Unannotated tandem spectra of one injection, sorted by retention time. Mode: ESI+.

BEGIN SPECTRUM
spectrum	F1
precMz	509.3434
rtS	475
Mass,I
123.110,6
125.099,7
135.115,7
149.139,6
153.086,8
197.081,35
198.072,5
209.120,7
211.099,7
213.071,7
219.213,5
243.237,12
256.257,6
259.153,12
265.143,9
311.246,5
313.262,17
443.339,7
506.370,6
507.279,11
507.368,60
509.342,100
END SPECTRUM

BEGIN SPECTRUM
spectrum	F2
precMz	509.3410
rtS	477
Mass,I
151.111,1
184.072,2
195.101,2
197.077,17
208.126,1
225.096,1
239.230,1
243.223,1
253.104,3
283.236,1
283.256,1
313.235,2
313.274,4
314.274,1
335.253,1
363.290,1
443.320,1
471.349,1
506.438,1
507.220,1
507.363,8
509.342,100
END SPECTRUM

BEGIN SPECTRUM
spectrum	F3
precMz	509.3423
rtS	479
Mass,I
95.091,1
184.071,2
195.100,4
197.077,15
198.083,2
213.078,1
225.112,2
233.131,1
237.145,1
251.025,1
253.109,3
256.258,3
283.254,2
313.275,7
314.274,1
363.294,1
413.286,1
506.376,1
506.428,2
507.286,4
507.363,19
509.343,100
END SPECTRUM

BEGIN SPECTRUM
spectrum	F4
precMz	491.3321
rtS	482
Mass,I
109.099,1
197.077,2
211.093,20
212.088,2
225.109,100
226.113,11
227.121,2
289.211,2
489.295,2
489.352,3
491.331,7
END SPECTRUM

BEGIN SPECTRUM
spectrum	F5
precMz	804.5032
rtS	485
Mass,I
146.981,9
148.003,41
184.071,62
185.073,7
291.193,29
292.206,8
323.216,100
324.222,15
401.334,8
486.261,78
487.261,23
504.280,21
505.281,8
625.521,16
661.471,6
679.500,8
749.515,11
754.465,11
755.459,6
772.476,6
802.492,8
804.493,14
END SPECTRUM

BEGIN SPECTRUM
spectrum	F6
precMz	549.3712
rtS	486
Mass,I
95.088,5
121.105,4
123.071,4
139.052,5
153.126,5
161.078,6
183.057,6
186.083,5
191.142,4
211.092,11
225.066,7
225.109,17
239.123,6
253.104,10
254.101,5
267.110,5
291.156,5
293.188,6
547.289,4
547.370,19
547.462,5
549.372,100
END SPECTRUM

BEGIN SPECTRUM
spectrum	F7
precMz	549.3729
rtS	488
Mass,I
113.024,7
149.138,6
177.123,6
180.065,6
191.103,7
193.195,6
211.079,11
211.102,8
225.099,11
253.100,6
255.113,12
256.131,6
269.132,7
281.134,8
283.150,12
291.124,6
295.206,6
319.175,7
547.327,8
547.359,10
547.400,18
549.375,100
END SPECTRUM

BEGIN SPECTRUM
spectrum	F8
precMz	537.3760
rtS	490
Mass,I
109.099,7
149.139,4
197.067,6
200.951,11
205.135,4
225.112,7
241.104,10
253.142,14
254.152,10
256.257,9
274.274,6
285.232,4
309.176,7
311.245,5
311.278,5
313.265,8
335.257,12
473.261,4
489.345,5
499.363,4
535.368,35
537.368,100
END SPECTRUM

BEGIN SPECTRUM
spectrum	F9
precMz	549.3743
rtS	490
Mass,I
107.084,2
109.105,2
135.118,2
137.093,2
184.074,3
189.104,2
211.094,13
212.099,2
217.162,2
239.131,4
246.141,2
253.099,4
255.121,5
267.126,5
269.140,2
283.150,4
296.204,2
322.135,2
339.311,3
546.361,2
547.370,8
549.374,100
END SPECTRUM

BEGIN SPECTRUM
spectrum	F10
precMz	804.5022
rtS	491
Mass,I
146.980,15
147.981,5
148.003,22
184.073,55
305.208,22
306.213,5
323.156,5
323.218,100
324.215,14
413.267,5
486.261,51
487.272,17
488.262,7
504.277,24
505.275,10
522.278,10
603.520,6
625.522,7
661.484,6
786.464,6
786.502,7
804.497,7
END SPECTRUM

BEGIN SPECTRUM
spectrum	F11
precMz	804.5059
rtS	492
Mass,I
146.983,17
148.003,29
184.072,64
305.205,32
306.210,10
323.218,100
324.221,17
486.263,58
487.264,16
488.265,7
504.270,20
505.267,5
506.266,4
522.283,7
603.522,6
625.507,7
661.486,6
679.493,4
749.501,6
786.491,6
787.486,4
804.500,8
END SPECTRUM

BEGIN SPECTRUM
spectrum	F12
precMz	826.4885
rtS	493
Mass,I
147.079,3
184.070,29
201.156,3
216.199,3
216.918,4
226.950,3
278.186,4
295.186,4
336.934,3
435.168,4
447.344,3
462.261,5
464.285,3
514.449,6
524.264,3
526.262,4
527.271,3
640.564,4
642.514,5
642.558,3
824.556,3
826.488,100
END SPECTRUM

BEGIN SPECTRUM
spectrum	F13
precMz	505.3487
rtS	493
Mass,I
184.895,2
195.105,3
197.082,5
209.111,2
211.000,2
211.033,3
211.094,100
212.092,8
213.105,3
225.109,73
226.111,8
227.120,3
239.124,40
240.127,6
241.129,3
242.199,2
253.122,2
303.225,3
317.234,3
503.306,2
503.371,4
505.348,13
END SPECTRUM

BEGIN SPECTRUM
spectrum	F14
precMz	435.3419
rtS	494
Mass,I
135.117,5
173.073,4
184.897,8
219.204,4
226.172,5
231.096,6
432.316,8
433.265,6
435.344,100
END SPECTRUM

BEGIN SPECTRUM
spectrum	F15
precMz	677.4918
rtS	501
Mass,I
125.000,3
184.072,100
185.074,7
186.072,1
200.950,7
321.200,1
323.217,5
336.917,1
351.251,4
352.256,1
353.257,1
381.223,1
382.227,1
383.232,6
384.243,2
409.180,1
411.270,2
413.174,1
643.441,1
674.458,3
675.471,6
677.491,22
END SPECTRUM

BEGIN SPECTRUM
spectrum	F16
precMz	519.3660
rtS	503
Mass,I
148.004,3
211.094,5
223.101,1
225.109,100
226.113,13
239.124,9
241.141,1
253.141,26
254.139,4
255.156,2
289.226,1
331.255,2
517.359,1
519.369,9
END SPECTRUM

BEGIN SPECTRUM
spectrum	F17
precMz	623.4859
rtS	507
Mass,I
216.924,10
287.954,12
289.944,8
311.226,10
331.960,9
351.968,15
393.974,21
413.945,9
413.969,16
415.973,20
455.990,20
457.984,8
475.997,26
477.995,45
539.912,9
540.006,100
541.005,15
558.016,24
620.433,14
621.316,9
621.454,48
623.477,78
END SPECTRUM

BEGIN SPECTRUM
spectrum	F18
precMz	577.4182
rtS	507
Mass,I
109.069,6
178.122,6
184.888,6
211.044,4
225.017,5
239.123,10
285.245,7
293.207,6
299.226,5
308.191,6
309.188,9
311.171,8
311.217,7
313.138,5
319.156,5
321.208,22
339.296,6
349.237,8
574.413,5
575.422,47
575.488,7
577.417,100
END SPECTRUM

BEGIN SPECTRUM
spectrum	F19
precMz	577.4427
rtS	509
Mass,I
135.105,4
157.132,5
193.095,4
239.115,4
241.142,6
265.161,4
265.184,6
283.150,7
293.211,7
294.208,4
307.183,4
308.197,4
309.200,14
321.207,13
323.176,4
349.232,4
446.329,4
574.427,4
575.407,26
575.428,31
575.510,5
577.441,100
END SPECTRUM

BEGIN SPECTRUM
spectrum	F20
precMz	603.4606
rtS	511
Mass,I
107.093,6
200.934,6
293.212,6
303.167,7
307.179,12
307.228,6
309.214,13
317.174,6
321.195,7
323.221,28
335.188,6
335.220,10
337.200,9
337.239,9
345.171,7
346.200,6
349.234,11
351.252,13
352.252,10
545.285,6
601.409,28
603.464,100
END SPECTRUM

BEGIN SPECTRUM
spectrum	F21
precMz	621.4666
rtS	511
Mass,I
289.949,10
309.205,16
311.207,12
331.951,18
351.216,10
353.190,43
363.217,12
365.223,13
393.971,27
413.971,17
415.975,20
455.987,13
475.984,29
477.931,14
477.991,58
493.349,15
540.008,97
541.006,14
551.384,11
558.015,35
619.458,75
621.469,100
END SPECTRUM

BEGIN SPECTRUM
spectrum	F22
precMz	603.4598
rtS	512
Mass,I
200.953,6
223.094,5
291.199,6
293.201,10
294.206,6
305.209,7
307.149,7
309.172,6
309.208,10
310.207,5
319.189,6
319.217,7
321.171,5
323.219,26
333.241,7
335.183,5
337.222,9
339.244,11
349.199,7
351.253,10
601.434,24
603.459,100
END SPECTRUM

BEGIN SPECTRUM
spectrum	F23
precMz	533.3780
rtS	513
Mass,I
158.964,7
183.104,3
200.952,7
225.109,53
226.071,3
226.113,5
226.943,3
237.115,5
239.123,100
240.124,10
247.203,2
253.140,22
254.145,6
267.157,25
268.164,2
291.186,2
318.247,2
331.260,7
531.279,3
531.325,2
531.395,3
533.379,19
END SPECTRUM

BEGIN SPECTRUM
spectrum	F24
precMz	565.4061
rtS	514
Mass,I
95.095,7
135.103,6
158.965,33
161.135,6
183.064,15
209.077,6
226.948,39
253.141,25
254.148,10
254.873,6
257.151,8
263.239,7
283.261,7
293.209,8
309.173,14
323.208,6
333.319,6
487.382,6
562.382,11
563.350,12
563.423,53
565.409,100
END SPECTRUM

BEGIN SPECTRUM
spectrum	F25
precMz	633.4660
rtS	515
Mass,I
158.968,2
200.958,1
226.952,6
311.253,1
323.214,13
324.220,2
335.199,1
337.187,2
337.218,1
339.168,1
353.196,1
365.174,1
365.234,3
366.198,1
367.214,3
379.243,4
380.254,1
563.398,1
565.397,2
631.361,1
631.453,8
633.467,100
END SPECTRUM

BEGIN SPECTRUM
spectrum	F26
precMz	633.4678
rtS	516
Mass,I
158.962,3
209.117,2
226.942,3
311.253,2
315.187,2
323.219,22
324.202,2
337.209,2
339.174,3
365.230,6
366.220,2
367.206,4
379.205,3
379.247,8
380.257,2
381.250,2
565.410,2
566.412,2
630.435,3
631.407,6
631.453,8
633.467,100
END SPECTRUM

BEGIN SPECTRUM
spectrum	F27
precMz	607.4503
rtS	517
Mass,I
200.955,11
226.946,1
293.209,3
305.213,2
309.193,3
310.211,2
311.143,3
311.218,5
320.878,1
321.237,2
323.215,7
324.217,1
335.221,2
337.232,2
338.229,3
339.234,2
350.235,1
351.212,2
604.392,2
604.456,5
605.441,8
607.449,100
END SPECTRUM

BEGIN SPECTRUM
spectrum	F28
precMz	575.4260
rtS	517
Mass,I
184.886,5
209.111,21
249.151,8
255.121,4
291.188,14
295.160,5
305.204,5
307.187,7
308.190,6
309.201,26
310.198,5
311.174,5
319.186,14
321.203,50
322.207,5
323.214,25
335.202,5
347.220,10
507.348,5
573.410,9
573.493,5
575.420,100
END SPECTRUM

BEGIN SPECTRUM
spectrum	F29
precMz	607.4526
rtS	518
Mass,I
107.083,2
200.950,30
209.116,2
226.953,3
235.138,3
279.202,2
285.248,2
293.209,3
309.201,6
310.214,6
311.223,8
321.240,2
323.226,3
325.235,2
339.191,2
339.247,7
349.232,3
351.253,3
604.455,7
605.354,5
605.452,22
607.447,100
END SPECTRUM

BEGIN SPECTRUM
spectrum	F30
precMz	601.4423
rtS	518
Mass,I
158.963,4
197.077,5
200.949,9
291.154,4
291.190,23
307.168,4
307.194,4
309.202,21
310.209,5
311.258,7
319.172,5
321.212,7
323.209,4
335.219,6
337.230,18
339.241,3
345.206,5
347.218,7
349.232,5
599.384,7
599.431,12
601.442,100
END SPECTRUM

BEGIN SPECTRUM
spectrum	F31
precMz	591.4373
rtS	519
Mass,I
107.076,3
184.887,5
225.109,5
237.095,3
252.858,4
252.884,3
279.193,3
291.180,3
293.215,3
297.163,7
299.253,4
309.193,3
313.291,3
319.225,3
321.200,13
323.212,13
333.207,5
335.215,6
337.243,3
588.430,6
589.306,4
589.440,100
END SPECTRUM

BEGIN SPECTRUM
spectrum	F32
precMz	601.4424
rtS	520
Mass,I
197.079,7
200.951,13
209.118,5
291.194,27
292.204,5
305.176,4
307.175,8
309.197,17
311.203,4
319.192,6
321.201,16
323.215,5
333.203,5
335.218,7
337.202,8
337.238,14
339.219,4
347.223,20
349.236,7
599.330,4
599.433,12
601.441,100
END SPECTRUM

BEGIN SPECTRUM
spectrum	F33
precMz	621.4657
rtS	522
Mass,I
305.206,4
323.220,12
331.957,4
337.208,5
339.248,3
351.967,4
365.192,4
365.228,7
367.243,5
393.966,7
413.983,4
415.970,6
455.971,5
455.999,5
475.994,6
477.987,12
540.007,22
541.018,4
558.014,9
618.488,7
619.446,23
621.472,100
END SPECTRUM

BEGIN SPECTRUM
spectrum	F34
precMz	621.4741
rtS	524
Mass,I
216.926,15
289.948,21
323.216,30
331.946,15
337.233,20
339.253,19
351.957,22
353.174,15
363.209,25
365.190,17
379.234,24
393.971,35
455.967,23
475.995,25
477.991,50
539.842,15
539.937,32
540.007,100
541.006,16
558.012,63
618.467,21
619.455,81
END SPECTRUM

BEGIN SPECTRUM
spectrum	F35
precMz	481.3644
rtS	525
Mass,I
107.972,4
242.849,4
262.060,3
478.362,4
479.358,5
481.365,100
END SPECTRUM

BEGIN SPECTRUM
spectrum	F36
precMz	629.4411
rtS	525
Mass,I
225.108,8
241.157,7
307.223,7
333.169,7
333.243,9
335.183,24
335.217,15
337.171,7
337.221,8
338.166,7
339.165,7
349.203,12
351.220,8
363.212,100
364.215,36
365.227,10
373.238,8
377.243,9
589.438,7
591.468,12
627.438,31
629.439,35
END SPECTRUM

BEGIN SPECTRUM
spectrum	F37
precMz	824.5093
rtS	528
Mass,I
158.955,6
184.076,21
200.954,5
352.885,4
464.280,6
486.261,21
487.274,5
504.279,8
526.189,9
526.256,79
527.261,28
529.246,5
529.326,5
533.348,5
820.556,7
821.468,5
821.572,9
822.445,9
822.494,7
822.562,9
822.631,4
824.514,100
END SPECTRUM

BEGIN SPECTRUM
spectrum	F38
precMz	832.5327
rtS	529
Mass,I
148.004,32
184.071,28
200.956,7
216.927,6
319.221,7
333.236,14
351.249,100
352.253,26
486.262,52
487.268,20
504.270,32
505.282,11
651.530,8
689.503,6
774.575,6
782.483,9
801.515,7
814.543,7
828.511,8
829.506,10
829.610,7
830.541,9
END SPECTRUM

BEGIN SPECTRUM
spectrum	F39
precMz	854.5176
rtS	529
Mass,I
146.978,5
184.073,15
200.949,8
226.951,13
242.937,4
243.944,4
310.926,8
378.919,5
446.909,5
514.883,6
526.123,3
526.258,32
527.075,3
527.250,10
528.254,5
649.507,3
782.536,3
783.509,5
851.599,3
852.475,4
852.586,6
854.516,100
END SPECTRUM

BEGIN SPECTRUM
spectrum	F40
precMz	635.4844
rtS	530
Mass,I
158.963,4
226.951,7
283.255,2
294.859,4
323.164,2
323.218,6
335.210,2
337.205,3
347.266,2
351.250,8
352.220,2
379.219,2
379.243,3
381.269,2
393.258,2
407.284,2
571.427,2
603.420,2
603.452,2
632.486,7
633.474,22
635.483,100
END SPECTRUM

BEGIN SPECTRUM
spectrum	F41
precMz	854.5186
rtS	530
Mass,I
146.981,3
184.073,6
197.079,4
200.855,3
226.951,9
242.938,3
307.204,3
310.906,4
378.908,4
446.918,3
526.138,3
526.254,23
527.263,7
528.195,4
528.251,4
782.535,5
784.506,5
851.567,6
851.608,4
852.598,5
852.659,3
854.511,100
END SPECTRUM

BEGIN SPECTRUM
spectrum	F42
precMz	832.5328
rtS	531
Mass,I
148.002,29
158.965,9
184.070,15
226.953,20
319.225,13
333.237,35
344.126,6
351.176,10
351.249,100
352.248,22
353.260,7
486.177,10
486.264,58
487.266,33
504.266,37
505.271,8
522.278,11
650.600,6
689.518,7
782.459,6
814.498,9
830.529,7
END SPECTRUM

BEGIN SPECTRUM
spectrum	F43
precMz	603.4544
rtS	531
Mass,I
207.097,4
275.199,3
291.191,5
293.207,9
309.198,7
309.235,4
313.275,4
319.225,4
321.199,9
323.217,75
324.221,11
335.174,5
335.221,12
337.233,89
338.236,15
339.241,4
347.220,7
349.232,25
350.233,6
351.245,7
601.446,15
603.455,100
END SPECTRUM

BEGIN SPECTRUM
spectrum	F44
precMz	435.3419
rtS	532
Mass,I
111.123,5
184.888,20
252.853,5
433.309,5
433.388,7
435.341,100
END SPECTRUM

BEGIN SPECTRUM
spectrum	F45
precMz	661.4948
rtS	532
Mass,I
253.879,2
293.214,3
323.224,3
351.192,3
351.246,9
352.253,3
353.273,2
363.208,2
365.205,2
365.232,4
367.216,8
379.202,3
381.227,3
393.241,2
395.227,4
407.250,5
591.460,4
605.501,2
629.452,2
658.476,3
659.465,13
661.496,100
END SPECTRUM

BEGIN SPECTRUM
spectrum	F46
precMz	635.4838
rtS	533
Mass,I
158.962,1
226.951,3
313.272,2
323.219,14
324.219,4
339.226,1
339.255,1
351.247,1
379.184,1
379.244,4
380.250,1
603.440,1
632.493,3
633.407,2
633.470,6
635.483,100
END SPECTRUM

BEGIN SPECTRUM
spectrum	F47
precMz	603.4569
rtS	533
Mass,I
291.195,2
293.201,2
307.185,4
309.204,7
319.221,2
321.201,13
323.216,33
324.221,6
325.230,2
335.219,11
337.233,28
338.238,5
339.239,7
347.213,3
349.232,58
350.237,12
351.250,7
601.328,3
601.400,5
601.452,12
601.524,2
603.456,100
END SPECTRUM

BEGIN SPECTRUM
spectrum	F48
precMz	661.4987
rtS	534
Mass,I
311.267,2
323.213,7
337.232,1
349.231,3
351.249,11
352.237,2
353.199,2
365.178,2
365.232,5
366.224,2
367.197,3
368.218,2
379.245,3
395.229,2
405.257,1
407.272,3
591.444,3
593.453,2
603.471,3
658.444,1
659.483,7
661.497,100
END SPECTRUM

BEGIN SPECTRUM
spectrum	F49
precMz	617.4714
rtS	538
Mass,I
216.926,3
307.184,4
321.174,4
321.206,11
323.217,12
324.234,4
325.222,3
335.206,5
337.234,4
349.233,17
350.240,6
351.181,4
351.250,48
352.252,11
353.261,4
361.219,4
363.248,4
614.439,5
614.473,5
615.366,5
615.457,27
617.471,100
END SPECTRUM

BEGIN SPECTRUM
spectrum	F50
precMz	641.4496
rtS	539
Mass,I
200.952,15
293.211,9
294.212,7
313.271,5
320.220,5
321.197,5
337.217,5
349.170,7
349.228,10
361.199,5
363.211,6
377.231,6
573.448,6
603.455,8
605.334,10
605.472,100
606.472,44
607.492,8
638.450,12
638.498,21
639.443,12
641.444,23
END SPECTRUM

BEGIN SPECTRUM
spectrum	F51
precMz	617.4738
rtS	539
Mass,I
158.966,2
305.211,2
319.218,1
321.204,11
323.219,42
324.221,10
333.223,1
335.217,2
337.238,7
338.245,3
339.239,1
349.233,11
350.239,2
351.247,100
352.253,20
353.241,2
353.261,2
361.235,2
363.241,2
615.426,5
615.468,7
617.474,84
END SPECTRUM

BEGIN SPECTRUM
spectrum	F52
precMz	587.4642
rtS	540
Mass,I
200.951,8
275.206,5
289.218,7
290.213,4
291.186,9
293.132,5
293.206,70
294.208,19
303.234,5
317.243,4
319.219,22
320.214,6
321.238,100
322.241,17
323.222,6
323.241,6
331.228,11
333.205,8
334.235,7
584.400,6
585.440,12
587.465,25
END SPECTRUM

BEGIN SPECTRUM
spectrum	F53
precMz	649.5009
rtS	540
Mass,I
174.961,3
323.218,3
337.230,3
351.216,2
351.245,4
363.135,2
363.203,2
365.223,2
367.267,3
391.206,3
391.250,3
392.238,2
393.249,6
395.273,3
396.286,2
579.423,2
617.448,3
617.480,3
646.370,2
646.469,3
647.482,19
649.503,100
END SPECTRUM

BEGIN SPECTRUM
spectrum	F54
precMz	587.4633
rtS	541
Mass,I
275.200,8
277.183,6
289.185,6
291.195,16
292.197,7
293.209,100
294.177,9
294.213,15
307.180,6
307.210,6
313.274,6
317.245,12
319.223,31
321.237,86
322.241,11
323.237,7
331.225,19
333.184,8
333.232,19
334.246,8
585.435,12
587.463,30
END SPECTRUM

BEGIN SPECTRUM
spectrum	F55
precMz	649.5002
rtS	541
Mass,I
174.954,2
242.944,2
252.876,2
305.209,2
319.197,2
337.235,9
339.237,2
351.248,2
357.172,1
363.222,2
365.258,2
367.223,2
381.228,2
391.221,2
393.262,7
395.268,4
579.367,2
617.448,3
646.408,1
646.490,7
647.464,14
649.500,100
END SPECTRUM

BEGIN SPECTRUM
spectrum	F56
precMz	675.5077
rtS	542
Mass,I
184.074,29
200.952,100
226.951,12
268.938,12
336.932,20
366.231,11
379.210,20
379.251,15
381.229,37
382.247,13
391.244,14
395.272,15
410.215,12
605.466,55
606.478,38
607.432,11
607.495,15
672.450,11
672.500,15
673.431,33
673.477,33
673.509,32
END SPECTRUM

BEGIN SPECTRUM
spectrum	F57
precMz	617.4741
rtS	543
Mass,I
226.949,1
305.208,1
321.203,14
322.206,3
323.099,1
323.217,54
324.221,12
325.227,2
333.240,1
335.223,2
337.232,3
338.247,1
349.234,16
350.236,4
351.249,37
352.252,9
353.261,2
361.228,1
363.247,4
615.357,1
615.451,4
617.473,100
END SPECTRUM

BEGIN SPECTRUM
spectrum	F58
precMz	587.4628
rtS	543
Mass,I
158.966,6
289.194,5
289.220,6
291.194,57
292.186,10
293.159,6
293.205,36
294.211,8
303.239,4
305.211,7
306.206,6
307.178,4
319.223,100
320.220,10
321.239,34
322.242,8
331.222,18
332.227,4
333.211,8
333.244,16
349.232,7
585.449,17
END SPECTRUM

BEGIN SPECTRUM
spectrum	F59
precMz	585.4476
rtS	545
Mass,I
289.177,5
290.184,1
291.102,2
291.193,99
292.195,18
293.205,9
303.193,4
304.202,2
305.209,11
306.215,2
317.215,4
319.223,100
320.137,2
320.226,16
321.230,12
322.226,2
329.169,2
331.220,8
332.210,3
333.238,5
583.430,2
585.452,14
END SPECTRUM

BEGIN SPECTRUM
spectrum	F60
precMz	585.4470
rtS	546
Mass,I
147.114,2
289.175,4
291.191,97
292.149,2
292.194,21
293.161,3
293.206,11
294.201,2
303.197,9
305.201,12
313.270,2
317.229,2
319.222,100
320.222,16
321.242,7
331.223,34
332.190,3
332.225,6
333.184,3
333.240,6
583.383,2
585.443,18
END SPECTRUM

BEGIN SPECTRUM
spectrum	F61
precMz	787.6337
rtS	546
Mass,I
95.084,2
184.072,60
185.077,4
200.956,4
226.949,6
244.058,2
291.194,3
310.926,2
378.912,2
405.151,3
405.205,3
405.236,7
405.310,100
406.217,2
406.313,32
407.300,5
423.280,7
423.320,22
424.326,11
446.334,6
649.505,3
785.561,4
END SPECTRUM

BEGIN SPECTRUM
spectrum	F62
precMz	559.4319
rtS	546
Mass,I
158.963,10
216.927,15
218.924,8
226.953,13
265.170,9
291.179,8
293.207,29
294.221,6
295.220,6
303.190,100
304.192,24
305.206,83
306.211,12
307.217,13
317.207,12
319.225,8
331.226,54
332.224,7
333.242,12
557.390,6
557.420,9
559.425,59
END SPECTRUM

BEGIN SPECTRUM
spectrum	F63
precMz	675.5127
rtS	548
Mass,I
158.964,5
200.924,12
200.952,39
209.110,4
323.209,5
335.225,5
336.930,6
337.221,5
349.227,4
365.214,4
365.261,4
377.252,4
381.220,15
390.250,4
393.257,4
395.227,4
417.262,4
421.251,5
605.470,19
606.473,8
673.488,25
675.513,100
END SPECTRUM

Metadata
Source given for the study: animalia
MS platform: maXis
Preparation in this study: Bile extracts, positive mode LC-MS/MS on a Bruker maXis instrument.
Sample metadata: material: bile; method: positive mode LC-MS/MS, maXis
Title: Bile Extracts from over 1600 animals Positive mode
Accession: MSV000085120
